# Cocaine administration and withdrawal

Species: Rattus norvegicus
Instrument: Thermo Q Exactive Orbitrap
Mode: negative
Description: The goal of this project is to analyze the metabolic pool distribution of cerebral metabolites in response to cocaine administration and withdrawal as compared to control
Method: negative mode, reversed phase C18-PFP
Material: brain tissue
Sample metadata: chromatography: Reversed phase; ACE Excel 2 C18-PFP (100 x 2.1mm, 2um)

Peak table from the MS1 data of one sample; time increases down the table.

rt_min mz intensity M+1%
5.94 223.2 7.7e3 -
5.94 650.9 7.5e3 -
5.94 711.3 6.6e3 -
5.94 686.6 6.2e3 -
5.95 662.7 2.5e4 -
5.95 433.1 1.6e4 -
5.95 744.7 1.0e4 -
5.95 639.9 9.9e3 -
5.95 796.7 9.9e3 -
5.95 540.6 9.6e3 -
5.95 451.4 8.5e3 -
5.95 671.5 8.1e3 -
5.95 442.3 7.7e3 -
5.95 700.5 7.6e3 -
5.96 916.2 2.2e4 -
5.96 953.2 1.9e4 -
5.96 89.0 1.7e4 -
5.96 942.1 1.6e4 -
5.96 914.3 1.5e4 -
5.96 327.4 1.3e4 -
5.96 845.8 1.1e4 -
5.96 754.5 7.6e3 -
5.96 735.6 7.2e3 -
5.96 828.1 1.3e4 -
5.96 991.0 1.3e4 -
5.96 851.1 1.2e4 -
5.96 541.9 1.1e4 -
5.96 732.7 8.5e3 -
5.96 135.0 8.1e3 -
5.96 678.7 8.0e3 -
5.96 584.1 7.7e3 -
5.96 529.5 7.5e3 -
5.96 715.5 6.3e3 -
5.97 987.0 2.2e4 71
5.97 868.6 1.6e4 -
5.97 979.9 1.5e4 -
5.97 913.4 1.5e4 -
5.97 530.3 9.4e3 52
5.97 938.4 8.4e3 -
5.97 927.8 8.2e3 -
